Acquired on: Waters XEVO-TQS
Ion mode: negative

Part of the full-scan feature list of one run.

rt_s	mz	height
583	421.240	1.4e6
583	154.478	1.2e6
583	265.425	9.1e5
586	140.521	1.6e6
586	150.445	1.0e6
586	96.665	7.4e5
589	154.862	2.9e6
589	479.107	2.1e6
589	118.497	1.5e6
589	240.906	1.2e6
589	310.813	9.8e5
589	296.986	9.4e5
589	293.401	9.2e5
591	155.182	1.4e6
591	479.555	1.2e6
594	266.705	1.0e6
597	62.283	2.1e6
597	164.786	1.4e6
599	293.145	1.5e6
599	114.976	1.2e6
602	339.365	1.9e6
602	141.289	1.7e6
602	267.218	1.5e6
602	77.265	1.3e6
602	411.317	1.3e6
602	324.833	1.2e6
602	281.045	1.1e6
605	339.301	1.7e6
605	241.354	1.2e6
605	311.326	1.2e6
605	252.877	1.1e6
605	284.502	1.1e6
605	452.606	1.1e6
605	114.720	1.1e6
605	498.503	9.5e5
607	425.080	2.2e6
607	421.304	2.2e6
607	267.154	1.9e6
607	398.899	1.9e6
607	241.994	1.5e6
607	227.142	1.3e6
607	293.337	1.2e6
607	420.535	1.1e6
607	310.685	1.1e6
607	140.649	1.1e6
607	164.914	1.0e6
610	173.300	2.3e6
610	136.040	2.2e6
610	339.493	1.8e6
610	150.445	1.8e6
610	179.575	1.3e6
610	93.144	1.2e6
610	118.433	9.1e5
612	420.791	2.5e6
612	399.027	1.8e6
612	311.454	1.3e6
612	420.599	1.2e6
612	269.010	1.1e6
612	632.028	1.1e6
612	227.206	1.0e6
615	180.215	2.3e6
615	452.286	1.8e6
615	421.432	1.5e6
615	324.577	1.3e6
615	135.783	1.2e6
615	398.771	1.2e6
615	269.458	1.2e6
618	604.184	2.1e6
618	420.983	2.0e6
618	241.098	2.0e6
618	140.585	1.8e6
618	252.941	1.7e6
618	480.067	1.6e6
618	280.853	1.2e6
618	398.579	1.1e6
620	179.639	2.9e6
620	339.237	2.5e6
620	498.439	2.2e6
620	253.197	1.5e6
620	338.981	1.2e6
623	114.912	1.7e6
623	253.005	1.6e6
623	633.052	1.4e6
623	424.952	1.3e6
623	399.219	1.2e6
626	283.798	2.3e6
626	296.858	2.0e6
626	421.047	1.9e6
626	480.643	1.5e6
626	115.040	1.3e6
626	425.208	1.2e6
628	117.153	2.8e6
628	420.919	2.1e6
628	480.515	1.8e6
628	399.091	1.8e6
628	452.542	1.7e6
628	479.939	1.4e6
628	92.952	1.1e6
631	266.897	2.8e6
631	452.158	2.4e6
631	452.094	2.3e6
631	576.468	1.9e6
631	576.660	1.6e6
631	422.328	1.4e6
631	603.992	1.1e6
634	179.575	2.7e6
634	632.668	2.1e6
634	498.887	2.1e6
634	269.074	2.0e6
634	199.357	1.3e6
634	604.056	1.3e6
634	425.144	1.2e6
636	452.350	3.3e6
636	499.207	1.7e6
636	264.593	1.6e6
636	297.178	1.6e6
639	421.176	2.3e6
639	576.404	2.0e6
639	293.081	1.6e6
639	338.981	1.5e6
639	264.529	1.4e6
641	498.631	2.6e6
641	452.030	2.5e6
641	632.412	2.2e6
641	297.114	1.9e6
641	226.886	1.2e6
641	227.142	1.1e6
644	180.279	3.1e6
644	631.900	1.7e6
644	266.769	1.5e6
644	498.375	1.4e6
644	135.655	1.4e6
647	478.979	4.0e6
647	449.597	3.5e6
647	196.540	2.3e6
647	632.348	2.2e6
647	292.953	2.1e6
647	499.143	1.7e6
647	292.889	1.5e6
647	695.076	1.4e6
647	292.825	1.2e6
649	478.723	5.0e6
649	479.619	2.8e6
649	479.683	2.5e6
649	604.312	2.2e6
649	140.521	2.1e6
649	399.155	1.8e6
649	241.098	1.8e6
649	576.596	1.7e6
649	604.376	1.6e6
649	227.078	1.5e6
649	292.633	1.4e6
652	151.405	2.8e6
652	632.604	2.6e6
652	499.015	2.4e6
652	479.811	2.2e6
652	480.451	2.1e6
652	452.414	2.1e6
652	604.120	2.1e6
652	632.732	2.1e6
652	424.888	2.0e6
652	281.173	1.2e6
652	92.695	1.1e6
655	449.789	1.2e7
655	632.284	2.4e6
655	632.860	2.0e6
655	254.542	1.9e6
655	269.202	1.8e6
655	253.326	1.8e6
655	632.092	1.7e6
657	311.390	2.9e6
657	632.540	2.5e6
657	422.008	2.0e6
657	141.289	1.7e6
657	632.156	1.6e6
657	158.832	1.2e6
657	633.436	1.1e6
660	477.699	5.5e6
660	477.635	4.0e6
660	311.133	3.2e6
660	452.222	2.8e6
660	480.131	2.3e6
660	632.476	2.0e6
660	242.058	1.7e6
660	253.261	1.5e6
660	280.917	1.4e6
663	451.390	4.1e6
663	420.983	2.0e6
663	135.847	1.7e6
663	576.212	1.7e6
665	450.109	1.2e7
665	479.107	4.4e6
665	339.173	2.6e6
665	227.014	2.4e6
665	310.749	2.2e6
665	480.195	2.2e6
665	498.503	2.1e6
665	179.639	1.9e6
665	252.941	1.9e6
665	293.145	1.7e6
